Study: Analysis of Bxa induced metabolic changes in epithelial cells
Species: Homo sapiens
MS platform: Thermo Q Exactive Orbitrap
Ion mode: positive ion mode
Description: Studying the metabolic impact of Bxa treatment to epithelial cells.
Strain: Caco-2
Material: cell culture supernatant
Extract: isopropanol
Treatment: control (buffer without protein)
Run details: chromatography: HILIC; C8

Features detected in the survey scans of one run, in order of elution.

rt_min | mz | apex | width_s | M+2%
3.95 | 516.173 | 3.0e4 | 31 | -
3.96 | 392.052 | 2.9e4 | 44 | -
3.97 | 432.311 | 6.6e4 | 13 | -
3.97 | 253.165 | 2.9e4 | 16 | -
3.98 | 658.067 | 5.1e4 | 43 | -
3.99 | 452.395 | 2.6e4 | 85 | -
3.99 | 472.556 | 2.9e4 | 40 | -
4.00 | 603.067 | 4.4e4 | 42 | -
4.01 | 450.322 | 5.8e4 | 15 | -
4.02 | 195.123 | 3.7e4 | 12 | -
4.02 | 473.554 | 2.8e4 | 43 | -
4.03 | 439.383 | 2.0e4 | 80 | -
4.04 | 209.056 | 1.0e5 | 16 | -
4.04 | 528.180 | 4.8e4 | 36 | -
4.04 | 474.291 | 3.1e4 | 19 | -
4.04 | 155.045 | 2.8e4 | 16 | -
4.04 | 163.133 | 7.9e4 | 22 | -
4.06 | 302.071 | 4.5e4 | 29 | -
4.06 | 179.045 | 2.3e4 | 16 | -
4.07 | 391.054 | 1.7e5 | 47 | -
4.07 | 196.170 | 1.6e5 | 4 | -
4.07 | 513.420 | 2.3e4 | 29 | -
4.07 | 468.390 | 6.3e4 | 42 | -
4.07 | 540.448 | 4.5e4 | 39 | -
4.08 | 166.097 | 2.3e4 | 56 | -
4.08 | 609.058 | 4.5e4 | 43 | -
4.09 | 550.064 | 1.0e5 | 55 | -
4.09 | 607.061 | 7.9e4 | 45 | -
4.09 | 397.045 | 2.8e4 | 44 | -
4.10 | 158.081 | 5.0e4 | 14 | -
4.11 | 483.409 | 3.5e4 | 36 | -
4.11 | 656.070 | 2.9e4 | 42 | -
4.11 | 394.049 | 2.0e4 | 35 | -
4.12 | 606.063 | 3.5e4 | 45 | -
4.12 | 419.553 | 4.0e4 | 44 | -
4.12 | 611.055 | 2.1e4 | 42 | -
4.13 | 169.036 | 1.0e5 | 2 | -
4.14 | 605.064 | 7.8e4 | 46 | -
4.14 | 512.416 | 6.9e4 | 37 | -
4.14 | 662.061 | 3.8e4 | 45 | -
4.14 | 678.479 | 1.9e4 | 14 | -
4.15 | 196.126 | 5.5e4 | 13 | -
4.15 | 420.551 | 3.6e4 | 36 | -
4.15 | 79.230 | 2.5e4 | 106 | -
4.15 | 133.086 | 2.2e4 | 13 | -
4.16 | 526.432 | 1.2e5 | 40 | -
4.16 | 386.147 | 3.2e4 | 18 | -
4.17 | 707.076 | 1.3e5 | 67 | -
4.17 | 389.057 | 7.4e4 | 48 | -
4.17 | 79.229 | 3.5e4 | 64 | -
4.17 | 79.451 | 2.7e4 | 67 | -
4.18 | 721.056 | 8.2e4 | 68 | -
4.18 | 718.023 | 2.2e4 | 57 | -
4.18 | 552.560 | 2.1e4 | 22 | -
4.18 | 176.071 | 1.6e5 | 4 | -
4.18 | 123.055 | 1.4e5 | 11 | -
4.19 | 335.106 | 1.4e5 | 4 | 5
4.19 | 417.556 | 3.2e4 | 42 | -
4.19 | 571.462 | 2.9e4 | 29 | -
4.20 | 664.058 | 2.0e4 | 44 | -
4.20 | 217.105 | 5.8e4 | 12 | -
4.22 | 660.064 | 5.4e4 | 46 | -
4.22 | 495.063 | 5.2e4 | 51 | -
4.22 | 499.058 | 2.0e5 | 55 | -
4.24 | 556.442 | 5.9e4 | 26 | -
4.24 | 584.474 | 3.5e4 | 28 | -
4.24 | 448.051 | 1.3e5 | 63 | -
4.24 | 570.458 | 1.0e5 | 30 | -
4.24 | 395.048 | 8.8e4 | 47 | -
4.24 | 418.554 | 4.0e4 | 41 | -
4.25 | 445.056 | 4.7e4 | 47 | -
4.26 | 497.061 | 1.5e5 | 50 | -
4.26 | 71.037 | 3.0e4 | 42 | -
4.26 | 474.553 | 2.1e4 | 24 | -
4.27 | 393.051 | 1.7e5 | 48 | -
4.27 | 503.052 | 6.8e4 | 56 | -
4.27 | 153.041 | 4.8e4 | 13 | -
4.27 | 553.558 | 1.9e4 | 15 | -
4.28 | 501.055 | 1.4e5 | 59 | -
4.28 | 289.041 | 1.2e5 | 59 | -
4.28 | 587.347 | 3.3e4 | 12 | -
4.28 | 310.550 | 2.0e4 | 49 | -
4.28 | 154.061 | 1.9e4 | 13 | -
4.28 | 158.027 | 7.6e4 | 30 | -
4.28 | 364.552 | 4.8e4 | 45 | -
4.29 | 296.135 | 3.4e4 | 9 | -
4.30 | 365.551 | 5.4e4 | 47 | -
4.30 | 353.048 | 3.3e4 | 30 | -
4.31 | 553.059 | 2.0e5 | 53 | -
4.31 | 442.060 | 6.9e4 | 61 | -
4.31 | 471.557 | 2.9e4 | 41 | -
4.31 | 366.549 | 4.9e4 | 46 | -
4.31 | 367.548 | 3.2e4 | 33 | -
4.31 | 608.060 | 2.6e4 | 25 | -
4.32 | 556.055 | 7.5e4 | 49 | -
4.32 | 100.076 | 4.2e4 | 10 | -
4.32 | 718.059 | 3.9e4 | 61 | -
4.32 | 723.053 | 2.3e4 | 50 | -
4.32 | 79.008 | 2.1e4 | 103 | -
4.33 | 551.062 | 1.3e5 | 53 | -
4.33 | 586.344 | 1.1e5 | 11 | -
4.33 | 450.048 | 5.4e4 | 54 | -
4.33 | 341.046 | 3.8e4 | 40 | -
4.33 | 79.008 | 2.9e4 | 67 | -
4.33 | 614.484 | 7.1e4 | 30 | 10
4.33 | 158.045 | 3.0e4 | 3 | -
4.34 | 158.027 | 8.0e4 | 2 | -
4.34 | 134.045 | 2.7e4 | 4 | -
4.34 | 628.500 | 2.5e4 | 20 | -
4.34 | 288.280 | 2.1e4 | 11 | -
4.34 | 444.057 | 1.9e5 | 62 | -
4.34 | 176.055 | 7.3e4 | 3 | -
4.34 | 344.042 | 5.7e4 | 63 | -
4.34 | 363.554 | 2.8e4 | 36 | -
4.35 | 555.056 | 9.4e4 | 55 | -
4.35 | 528.181 | 6.9e4 | 6 | -
4.35 | 505.049 | 2.5e4 | 47 | -
4.36 | 88.064 | 2.9e4 | 45 | -
4.37 | 714.065 | 1.3e5 | 66 | -
4.37 | 181.038 | 1.2e5 | 58 | -
4.37 | 158.027 | 8.8e4 | 2 | -
4.37 | 381.112 | 2.1e4 | 5 | -
4.37 | 313.546 | 2.0e4 | 37 | -
4.37 | 710.071 | 6.1e4 | 53 | -
4.37 | 402.107 | 1.9e4 | 32 | -
4.38 | 644.495 | 3.0e4 | 30 | -
4.38 | 253.165 | 2.6e4 | 10 | -
4.38 | 604.066 | 2.1e4 | 24 | -
4.39 | 312.547 | 2.6e4 | 53 | -
4.39 | 557.053 | 2.5e4 | 41 | -
4.39 | 554.058 | 1.9e5 | 54 | -
4.39 | 130.159 | 7.2e4 | 16 | -
4.39 | 447.053 | 4.3e4 | 38 | -
4.39 | 243.098 | 2.1e4 | 10 | -
4.41 | 232.044 | 8.5e4 | 52 | -
4.41 | 600.469 | 4.7e4 | 36 | -
4.41 | 194.070 | 3.2e4 | 36 | -
4.41 | 311.549 | 3.2e4 | 44 | -
4.41 | 550.629 | 2.6e4 | 21 | -
4.42 | 339.049 | 9.1e4 | 44 | -
4.42 | 288.299 | 2.3e4 | 14 | -
4.42 | 337.052 | 4.8e4 | 41 | -
4.43 | 130.159 | 7.8e4 | 1 | -
4.46 | 307.111 | 1.1e5 | 13 | 26
4.46 | 309.137 | 3.4e4 | 6 | -
4.47 | 230.047 | 6.5e4 | 50 | -
4.47 | 288.280 | 3.3e4 | 11 | -
4.48 | 658.511 | 4.4e4 | 29 | -
4.49 | 331.109 | 3.0e4 | 11 | -
4.50 | 139.050 | 5.1e4 | 8 | -
4.50 | 325.113 | 2.7e4 | 6 | -
4.50 | 158.027 | 1.1e5 | 3 | -
4.50 | 177.102 | 4.1e4 | 13 | -
4.51 | 359.083 | 1.1e5 | 12 | 37
4.51 | 344.091 | 3.0e4 | 13 | -
4.52 | 324.138 | 1.0e5 | 14 | -
4.52 | 368.164 | 4.9e4 | 21 | -
4.52 | 314.218 | 4.0e4 | 11 | -
4.52 | 230.141 | 2.9e4 | 13 | -
4.52 | 322.122 | 2.1e4 | 17 | -
4.53 | 231.149 | 1.2e5 | 12 | -
4.53 | 158.027 | 1.1e5 | 2 | -
4.53 | 345.085 | 5.6e4 | 14 | -
4.53 | 312.126 | 4.3e4 | 12 | -
4.53 | 652.516 | 3.3e4 | 13 | -
4.53 | 288.298 | 3.2e4 | 3 | -
4.53 | 343.088 | 1.9e5 | 14 | -
4.53 | 309.117 | 3.1e4 | 8 | -
4.53 | 210.097 | 2.5e4 | 15 | -
4.54 | 130.159 | 9.5e4 | 7 | -
4.56 | 178.086 | 5.1e4 | 11 | -
4.57 | 327.118 | 2.5e4 | 14 | -
4.57 | 182.081 | 1.2e5 | 2 | -
4.57 | 257.059 | 2.1e4 | 8 | -
4.58 | 158.027 | 1.3e5 | 5 | -
4.58 | 288.280 | 6.1e4 | 8 | -
4.58 | 234.041 | 4.7e4 | 49 | -
4.58 | 316.310 | 2.1e4 | 3 | -
4.59 | 288.303 | 2.0e4 | 2 | -
4.60 | 289.289 | 2.1e4 | 6 | -
4.63 | 137.046 | 4.7e4 | 9 | -
4.64 | 420.348 | 3.5e4 | 7 | -
4.65 | 174.055 | 4.4e4 | 7 | -
4.65 | 158.027 | 1.2e5 | 1 | -
4.66 | 392.316 | 1.0e5 | 8 | -
4.67 | 378.149 | 4.2e4 | 9 | -
4.67 | 314.306 | 4.0e4 | 10 | -
4.67 | 196.067 | 3.1e4 | 40 | -
4.67 | 316.332 | 2.5e4 | 4 | -
4.67 | 288.280 | 7.4e4 | 6 | -
4.67 | 344.316 | 3.3e4 | 9 | -
4.69 | 288.298 | 6.6e4 | 7 | -
4.69 | 130.159 | 1.6e5 | 9 | -
4.69 | 630.370 | 5.6e4 | 7 | 11
4.69 | 702.537 | 3.2e4 | 18 | -
4.69 | 688.521 | 2.7e4 | 18 | -
4.69 | 202.217 | 2.0e4 | 10 | -
4.70 | 286.274 | 1.1e5 | 11 | -
4.70 | 276.075 | 6.6e4 | 8 | -
4.70 | 186.222 | 5.0e4 | 11 | -
